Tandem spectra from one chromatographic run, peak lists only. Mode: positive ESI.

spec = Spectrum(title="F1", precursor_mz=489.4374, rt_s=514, Mz=np.array([489.4433,489.4308,431.3794,431.3735,431.3882,431.3970,430.3852,59.0642,431.4234]), intensity=np.array([100,95,61,55,55,33,28,17,17]))

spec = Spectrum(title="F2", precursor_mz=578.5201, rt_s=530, Mz=np.array([578.5281,56.9000,184.0766,301.1329,474.9122,494.2506,520.1370,543.3724,576.7181]), intensity=np.array([100,5,5,5,5,5,5,5,5]))

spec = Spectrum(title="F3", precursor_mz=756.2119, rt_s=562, Mz=np.array([184.0747,184.0709]), intensity=np.array([100,65]))

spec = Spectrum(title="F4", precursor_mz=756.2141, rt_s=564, Mz=np.array([184.0804,184.0651,334.3065,730.3741,732.5790,739.2289,747.5227,754.2011,754.2516]), intensity=np.array([100,50,50,50,50,50,50,50,50]))

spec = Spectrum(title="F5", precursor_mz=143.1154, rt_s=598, Mz=np.array([143.1184,143.1150,101.1079,101.1051,82.9977,84.0785,101.0114,102.0892]), intensity=np.array([100,96,22,17,13,13,9,9]))

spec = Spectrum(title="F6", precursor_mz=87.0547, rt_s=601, Mz=np.array([87.0557,87.0583,87.0517,59.0535,70.0277,59.0470,59.0655,72.0821]), intensity=np.array([100,50,31,4,4,2,2,2]))

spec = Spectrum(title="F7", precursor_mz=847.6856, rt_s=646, Mz=np.array([760.5834,760.5718,760.5991,847.6822,760.5640,847.6945,760.6107,760.6185,760.5445]), intensity=np.array([100,57,56,47,39,38,28,19,11]))

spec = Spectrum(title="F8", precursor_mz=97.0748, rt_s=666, Mz=np.array([97.0762,56.0538,56.0496,56.0581,82.0546,55.0220,56.0665,79.0556,95.0682]), intensity=np.array([100,8,5,5,5,2,2,2,2]))

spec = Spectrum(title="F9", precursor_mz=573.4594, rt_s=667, Mz=np.array([573.4590,573.4523,59.0634,59.0590,287.0828,490.2729,513.4597,514.1035,556.4199,556.5166,571.6976,571.8328]), intensity=np.array([100,65,15,12,4,4,4,4,4,4,4,4]))

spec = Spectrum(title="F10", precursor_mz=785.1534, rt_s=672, Mz=np.array([184.0708]), intensity=np.array([100]))

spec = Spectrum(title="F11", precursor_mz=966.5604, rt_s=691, Mz=np.array([966.5717,966.5585,790.6221,845.6611,945.0198,65.9015]), intensity=np.array([100,66,8,8,8,4]))

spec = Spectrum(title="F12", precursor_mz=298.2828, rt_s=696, Mz=np.array([266.2547,248.2417,248.2507,266.2478,256.9632,211.1601,238.1509,256.9927,57.0716,281.0648,281.1382,281.1595,281.1785,281.1951,281.2306,281.2851,282.0724]), intensity=np.array([100,50,50,50,38,24,24,24,12,12,12,12,12,12,12,12,12]))

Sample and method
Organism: Homo sapiens
Preparation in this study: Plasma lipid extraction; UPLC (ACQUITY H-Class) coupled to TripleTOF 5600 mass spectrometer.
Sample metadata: material: plasma
Title: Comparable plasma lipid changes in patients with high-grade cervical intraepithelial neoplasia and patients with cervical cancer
